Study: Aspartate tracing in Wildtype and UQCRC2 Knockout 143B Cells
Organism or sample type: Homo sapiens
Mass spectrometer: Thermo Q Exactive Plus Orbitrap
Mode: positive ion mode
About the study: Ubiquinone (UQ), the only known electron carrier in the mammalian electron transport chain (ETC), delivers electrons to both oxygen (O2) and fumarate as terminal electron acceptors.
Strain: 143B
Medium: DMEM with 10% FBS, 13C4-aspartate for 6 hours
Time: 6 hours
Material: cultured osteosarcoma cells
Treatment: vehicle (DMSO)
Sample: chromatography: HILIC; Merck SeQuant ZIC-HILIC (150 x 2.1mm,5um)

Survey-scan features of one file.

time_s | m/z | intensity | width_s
400 | 90.092 | 1.2e6 | 10
402 | 215.154 | 1.4e6 | 6
402 | 155.154 | 1.4e6 | 7
402 | 117.074 | 1.3e6 | 6
407 | 74.097 | 9.2e6 | 10
407 | 130.159 | 2.5e6 | 14
410 | 136.076 | 2.8e6 | 6
411 | 116.071 | 4.3e7 | 16
411 | 70.066 | 3.2e6 | 16
411 | 117.074 | 2.6e6 | 13
411 | 119.049 | 9.7e5 | 6
411 | 119.081 | 8.3e5 | 16
411 | 75.100 | 4.7e5 | 32
414 | 95.049 | 4.4e5 | 7
416 | 215.154 | 9.6e5 | 6
417 | 170.092 | 1.7e6 | 22
418 | 136.076 | 7.2e6 | 9
418 | 165.054 | 5.3e6 | 10
418 | 123.055 | 2.5e6 | 10
418 | 100.112 | 1.8e6 | 96
418 | 147.044 | 1.6e6 | 10
418 | 226.045 | 4.4e5 | 22
420 | 123.044 | 3.0e6 | 19
420 | 95.049 | 6.4e5 | 6
421 | 182.081 | 1.6e7 | 19
421 | 234.077 | 2.8e6 | 186
421 | 250.051 | 2.2e6 | 51
421 | 119.049 | 1.9e6 | 16
421 | 91.055 | 1.6e6 | 19
421 | 118.065 | 7.8e5 | 19
423 | 104.071 | 7.3e5 | 17
424 | 128.071 | 7.3e5 | 12
424 | 95.049 | 6.2e5 | 12
426 | 122.081 | 1.8e6 | 17
427 | 104.071 | 7.3e5 | 49
427 | 136.021 | 3.7e5 | 181
429 | 130.159 | 2.5e6 | 29
430 | 162.112 | 1.9e7 | 16
430 | 123.055 | 2.7e6 | 12
431 | 146.117 | 2.8e6 | 15
431 | 114.092 | 7.2e5 | 55
431 | 160.133 | 5.3e5 | 16
433 | 88.076 | 9.2e6 | 16
433 | 171.149 | 8.3e6 | 32
433 | 144.102 | 3.0e5 | 17
434 | 100.112 | 1.9e6 | 52
434 | 198.089 | 5.8e5 | 16
437 | 175.108 | 5.2e5 | 17
439 | 156.991 | 3.0e5 | 113
440 | 173.092 | 7.3e5 | 17
442 | 166.053 | 9.5e5 | 15
443 | 74.097 | 8.7e6 | 15
443 | 119.086 | 4.6e5 | 73
449 | 88.076 | 8.6e6 | 7
453 | 158.154 | 6.5e5 | 38
453 | 247.057 | 3.2e5 | 16
456 | 74.097 | 8.8e6 | 19
458 | 215.154 | 9.2e5 | 9
461 | 113.108 | 1.4e6 | 16
462 | 123.040 | 9.4e5 | 80
464 | 88.076 | 8.5e6 | 9
464 | 205.068 | 8.5e5 | 17
464 | 127.016 | 3.5e5 | 65
466 | 130.159 | 2.3e6 | 33
471 | 74.097 | 8.5e6 | 30
471 | 114.092 | 7.6e5 | 12
472 | 123.055 | 3.1e6 | 42
472 | 104.107 | 1.3e6 | 6
472 | 102.055 | 4.9e5 | 9
474 | 106.087 | 1.5e6 | 12
475 | 118.086 | 1.0e6 | 26
477 | 491.179 | 3.2e5 | 16
478 | 88.076 | 6.4e6 | 10
478 | 258.153 | 4.9e5 | 7
479 | 280.092 | 4.6e6 | 17
479 | 362.083 | 2.0e6 | 20
479 | 361.087 | 5.6e5 | 20
479 | 79.022 | 5.5e5 | 99
479 | 258.071 | 3.7e5 | 16
481 | 336.087 | 5.8e6 | 16
481 | 74.061 | 5.8e6 | 6
481 | 258.121 | 2.7e6 | 17
481 | 296.066 | 1.5e6 | 17
481 | 469.197 | 8.5e5 | 14
481 | 537.195 | 6.8e5 | 13
481 | 526.197 | 5.2e5 | 10
481 | 257.972 | 4.9e5 | 10
481 | 251.123 | 4.3e5 | 11
481 | 132.065 | 3.5e5 | 23
482 | 104.107 | 2.1e7 | 16
482 | 259.107 | 1.9e6 | 16
482 | 284.106 | 1.6e6 | 17
482 | 269.094 | 1.6e6 | 14
482 | 262.102 | 8.8e5 | 11
482 | 86.097 | 6.1e5 | 25
482 | 240.099 | 3.0e5 | 16
484 | 258.110 | 5.6e8 | 17
484 | 184.073 | 4.9e6 | 17
484 | 515.212 | 4.7e6 | 11
484 | 397.646 | 7.6e5 | 13
484 | 399.137 | 5.7e5 | 14
484 | 283.110 | 4.4e5 | 16
485 | 74.061 | 6.6e6 | 13
485 | 98.984 | 2.0e6 | 19
485 | 125.000 | 1.6e6 | 14
485 | 105.111 | 1.2e6 | 14
485 | 156.076 | 9.9e5 | 6
487 | 120.066 | 2.3e7 | 17
487 | 257.976 | 4.7e5 | 16
488 | 102.055 | 6.6e6 | 17
488 | 74.061 | 6.4e6 | 7
488 | 88.022 | 7.0e5 | 111
488 | 258.244 | 4.9e5 | 14
488 | 164.029 | 3.2e5 | 13
489 | 258.087 | 9.9e5 | 14
489 | 258.136 | 7.8e5 | 19
489 | 405.208 | 3.7e5 | 17
489 | 258.079 | 3.5e5 | 22
491 | 110.071 | 1.6e6 | 7
491 | 129.066 | 1.4e6 | 6
491 | 147.076 | 8.5e5 | 4
491 | 86.060 | 7.4e5 | 9
491 | 114.066 | 5.7e5 | 13
491 | 499.056 | 3.4e5 | 14
492 | 72.081 | 7.9e5 | 9
494 | 132.077 | 5.4e7 | 14
494 | 132.066 | 7.4e6 | 10
494 | 123.055 | 3.3e6 | 10
494 | 84.045 | 1.9e6 | 4
494 | 133.074 | 7.1e5 | 14
494 | 686.098 | 3.6e5 | 16
495 | 90.055 | 3.9e6 | 11
495 | 309.129 | 9.7e5 | 10
495 | 101.071 | 5.4e5 | 4
497 | 170.057 | 1.1e7 | 11
497 | 171.149 | 7.5e6 | 6
497 | 129.066 | 2.7e6 | 11
497 | 110.071 | 2.6e6 | 7
497 | 83.061 | 7.1e5 | 30
497 | 332.561 | 6.4e5 | 14
497 | 248.035 | 5.6e5 | 11
497 | 132.082 | 3.8e5 | 10
497 | 230.095 | 3.3e5 | 14
497 | 542.068 | 3.3e5 | 14
497 | 132.072 | 3.1e5 | 11
498 | 130.050 | 1.2e8 | 6
498 | 84.045 | 1.7e7 | 4
498 | 343.164 | 3.4e5 | 13
500 | 348.070 | 7.7e5 | 14
501 | 664.115 | 4.2e6 | 17
501 | 98.984 | 1.5e6 | 10
501 | 250.051 | 5.0e5 | 17
502 | 315.114 | 9.1e5 | 13
504 | 169.058 | 3.1e6 | 16
504 | 152.032 | 4.9e5 | 14
504 | 147.058 | 4.0e5 | 16
504 | 225.053 | 2.9e5 | 10
505 | 130.050 | 2.5e8 | 7
505 | 84.045 | 5.6e7 | 9
505 | 148.079 | 1.5e7 | 16
505 | 151.048 | 7.9e5 | 16
505 | 112.039 | 3.0e5 | 20
507 | 147.076 | 2.6e8 | 17
507 | 101.071 | 6.3e6 | 17
507 | 102.055 | 1.8e6 | 17
507 | 131.047 | 9.4e5 | 11
507 | 185.032 | 4.8e5 | 13
508 | 85.029 | 5.2e5 | 17
510 | 130.050 | 2.5e8 | 10
510 | 84.045 | 5.8e7 | 10
510 | 110.071 | 2.4e6 | 16
510 | 147.070 | 2.2e6 | 17
510 | 148.073 | 2.1e6 | 17
510 | 147.068 | 7.8e5 | 16
510 | 80.050 | 4.8e5 | 19
510 | 79.042 | 4.5e5 | 19
510 | 147.067 | 3.7e5 | 17
510 | 358.163 | 3.5e5 | 16
510 | 294.060 | 3.2e5 | 11
511 | 156.077 | 6.4e6 | 34
511 | 171.076 | 1.2e6 | 19
511 | 147.064 | 3.2e5 | 14
512 | 88.076 | 7.8e6 | 7
512 | 147.081 | 1.3e6 | 13
512 | 131.047 | 9.1e5 | 7
512 | 110.027 | 6.1e5 | 16
514 | 361.182 | 6.2e5 | 14
514 | 130.063 | 3.1e5 | 11
514 | 147.093 | 3.0e5 | 20
515 | 114.091 | 6.6e5 | 33
517 | 171.149 | 8.2e6 | 13
517 | 113.107 | 1.4e6 | 20
517 | 131.085 | 7.9e5 | 70
517 | 123.040 | 5.7e5 | 24
517 | 157.080 | 5.1e5 | 33
518 | 88.076 | 8.4e6 | 11
518 | 126.022 | 7.0e6 | 13
518 | 190.071 | 2.8e6 | 10
518 | 123.055 | 2.6e6 | 6
518 | 172.060 | 9.3e5 | 10
518 | 346.046 | 3.2e5 | 11
520 | 74.097 | 8.7e6 | 16
520 | 90.055 | 1.2e6 | 11
520 | 330.072 | 1.0e6 | 13
521 | 399.144 | 3.5e6 | 13
521 | 118.086 | 1.3e6 | 36
521 | 104.071 | 5.3e5 | 16
521 | 250.093 | 3.3e5 | 13
522 | 86.097 | 2.1e6 | 6
522 | 100.112 | 1.6e6 | 24
522 | 179.048 | 1.2e6 | 16
522 | 311.100 | 7.3e5 | 16
522 | 87.044 | 3.0e5 | 13
524 | 308.091 | 3.7e7 | 17
524 | 98.984 | 2.4e6 | 9
525 | 491.156 | 1.1e6 | 11
525 | 233.059 | 4.4e5 | 16
528 | 184.047 | 1.4e6 | 13
528 | 184.097 | 1.0e6 | 10
528 | 166.062 | 6.9e5 | 16
528 | 119.086 | 6.4e5 | 63
528 | 187.081 | 6.4e5 | 14
528 | 151.070 | 4.6e5 | 4
528 | 582.209 | 3.8e5 | 14
528 | 578.226 | 3.1e5 | 13
530 | 148.060 | 2.8e7 | 7
530 | 130.050 | 1.3e7 | 6
530 | 184.082 | 5.1e6 | 20
530 | 184.057 | 1.1e6 | 17
530 | 184.092 | 1.1e6 | 16
530 | 184.154 | 9.3e5 | 17
531 | 367.139 | 1.1e8 | 16
532 | 184.073 | 8.8e8 | 17
532 | 125.000 | 7.0e6 | 17
532 | 86.097 | 4.5e6 | 10
532 | 98.984 | 4.2e6 | 14
532 | 185.070 | 3.2e6 | 17
532 | 550.205 | 2.4e6 | 11
532 | 104.107 | 2.1e6 | 11
532 | 339.107 | 3.9e5 | 16
534 | 427.105 | 1.8e6 | 21
534 | 88.022 | 8.4e5 | 52
534 | 216.063 | 2.9e5 | 14
535 | 184.080 | 4.1e6 | 21
535 | 184.060 | 1.5e6 | 17
535 | 184.101 | 9.5e5 | 18
535 | 106.050 | 8.5e5 | 14
535 | 183.993 | 8.3e5 | 16
535 | 86.051 | 5.0e5 | 9
535 | 378.123 | 4.9e5 | 13
535 | 513.139 | 3.9e5 | 26
537 | 86.097 | 3.6e6 | 13
537 | 184.084 | 2.1e6 | 20
537 | 148.054 | 4.3e5 | 7
537 | 131.034 | 3.5e5 | 14
538 | 389.121 | 4.6e5 | 13
539 | 148.060 | 6.9e7 | 10
539 | 130.050 | 2.8e7 | 11
539 | 84.045 | 1.5e7 | 16
539 | 102.055 | 5.2e6 | 16
539 | 151.070 | 2.0e6 | 16
539 | 395.160 | 1.7e6 | 27
539 | 133.060 | 6.6e5 | 16
541 | 206.055 | 1.8e6 | 14
541 | 222.029 | 5.7e5 | 11
544 | 113.071 | 6.3e5 | 13
545 | 159.076 | 6.3e6 | 11
545 | 176.103 | 5.1e6 | 13
545 | 262.050 | 4.9e6 | 36
545 | 130.159 | 2.3e6 | 11
545 | 113.107 | 1.2e6 | 6
545 | 162.076 | 5.0e5 | 13
545 | 330.072 | 4.7e5 | 19
547 | 74.097 | 9.1e6 | 26
547 | 88.076 | 8.9e6 | 14
547 | 156.077 | 4.8e6 | 13
547 | 147.076 | 3.6e6 | 42
547 | 115.087 | 2.9e5 | 13
548 | 100.112 | 2.0e6 | 14
548 | 110.071 | 1.9e6 | 17
548 | 428.036 | 4.0e5 | 16
549 | 171.149 | 7.9e6 | 37
549 | 134.045 | 3.2e6 | 13
549 | 88.040 | 8.2e5 | 14
551 | 138.058 | 1.3e6 | 13
551 | 116.034 | 4.8e5 | 13
551 | 91.050 | 3.4e5 | 13
554 | 88.076 | 9.3e6 | 14
554 | 138.055 | 5.9e5 | 9
554 | 395.108 | 3.5e5 | 14
554 | 114.066 | 3.0e5 | 16
555 | 212.043 | 9.3e6 | 13
555 | 423.078 | 5.3e5 | 12
555 | 132.077 | 3.6e5 | 13
555 | 216.014 | 2.9e5 | 16
557 | 74.097 | 8.9e6 | 12
557 | 130.159 | 2.3e6 | 32
557 | 113.107 | 1.4e6 | 20
557 | 245.113 | 1.1e6 | 16
557 | 204.086 | 8.8e5 | 17
558 | 123.055 | 3.0e6 | 20
558 | 608.088 | 1.1e6 | 17
562 | 114.091 | 7.1e5 | 34
565 | 74.097 | 8.9e6 | 9
565 | 276.119 | 3.8e5 | 20
567 | 171.149 | 8.0e6 | 17
567 | 231.097 | 4.2e5 | 19
568 | 110.071 | 1.3e6 | 17
568 | 277.139 | 1.2e6 | 13
568 | 123.040 | 1.1e6 | 26
570 | 74.097 | 8.0e6 | 6
570 | 82.014 | 3.5e5 | 32
571 | 131.085 | 7.5e5 | 25
573 | 330.073 | 4.7e5 | 16
573 | 234.077 | 4.5e5 | 13
573 | 250.051 | 3.5e5 | 10
574 | 215.154 | 3.4e5 | 10
577 | 88.076 | 9.0e6 | 20
577 | 144.982 | 8.7e5 | 43
578 | 130.050 | 2.6e6 | 13
580 | 148.060 | 1.2e6 | 38
580 | 88.022 | 8.0e5 | 12
583 | 74.097 | 8.5e6 | 16
583 | 414.884 | 3.0e5 | 28
584 | 171.149 | 8.3e6 | 33
584 | 144.982 | 1.3e6 | 9
584 | 146.980 | 6.1e5 | 31
587 | 416.860 | 7.9e5 | 14
589 | 223.074 | 3.1e6 | 19
589 | 104.107 | 5.6e5 | 12
590 | 123.055 | 3.4e6 | 23
590 | 88.022 | 8.6e5 | 10
590 | 336.893 | 4.2e5 | 20
592 | 74.097 | 8.2e6 | 6
593 | 130.159 | 2.2e6 | 7
594 | 144.982 | 1.6e6 | 23
594 | 146.980 | 6.8e5 | 10
594 | 157.080 | 3.5e5 | 6
597 | 88.076 | 9.3e6 | 30
597 | 74.097 | 8.3e6 | 10
599 | 130.050 | 2.0e6 | 19
603 | 74.097 | 8.3e6 | 9
606 | 123.055 | 3.6e6 | 16
606 | 508.003 | 1.2e6 | 25
607 | 149.023 | 1.5e6 | 322
607 | 136.062 | 2.9e5 | 55
609 | 130.159 | 2.2e6 | 13
610 | 88.040 | 3.5e5 | 17
612 | 186.016 | 8.7e5 | 17
613 | 88.076 | 9.5e6 | 13
613 | 74.097 | 8.2e6 | 12
613 | 405.009 | 8.3e5 | 17
615 | 104.107 | 2.6e6 | 23
616 | 291.129 | 3.6e5 | 15
621 | 74.097 | 8.7e6 | 7
623 | 215.154 | 7.2e5 | 6
628 | 74.097 | 8.7e6 | 13
628 | 265.111 | 7.9e5 | 47
628 | 242.642 | 6.7e5 | 19
628 | 122.071 | 4.0e5 | 48
629 | 305.098 | 1.0e6 | 15
629 | 350.155 | 3.8e5 | 16
634 | 277.103 | 1.0e6 | 13
635 | 171.149 | 8.3e6 | 39
637 | 123.055 | 3.7e6 | 31
637 | 149.023 | 1.4e6 | 36
637 | 144.982 | 1.4e6 | 32
638 | 74.097 | 9.7e6 | 15
638 | 130.159 | 2.7e6 | 36
638 | 203.150 | 4.6e5 | 20
639 | 258.110 | 5.3e5 | 7
639 | 89.079 | 4.6e5 | 113
639 | 215.154 | 3.7e5 | 6
644 | 203.006 | 4.1e5 | 140
648 | 88.076 | 1.0e7 | 36
650 | 123.055 | 3.7e6 | 12
651 | 156.077 | 9.0e5 | 25
654 | 613.158 | 2.0e6 | 15
656 | 157.079 | 3.6e5 | 6
657 | 146.980 | 7.2e5 | 82
660 | 130.159 | 2.6e6 | 15
660 | 118.086 | 1.1e6 | 47
661 | 144.982 | 1.6e6 | 35
667 | 74.097 | 1.0e7 | 34
667 | 249.071 | 5.3e5 | 15
669 | 88.076 | 1.1e7 | 20
669 | 113.107 | 1.7e6 | 73
670 | 123.055 | 3.7e6 | 16
672 | 171.149 | 8.1e6 | 35
673 | 130.159 | 2.6e6 | 12
674 | 88.076 | 1.0e7 | 16
674 | 74.097 | 9.6e6 | 10
676 | 189.160 | 3.7e5 | 23
677 | 123.040 | 1.0e6 | 22
679 | 123.055 | 3.7e6 | 7
680 | 144.982 | 1.3e6 | 44
685 | 130.159 | 2.6e6 | 6
686 | 171.149 | 8.2e6 | 6
686 | 123.055 | 3.7e6 | 6
690 | 88.076 | 1.1e7 | 13
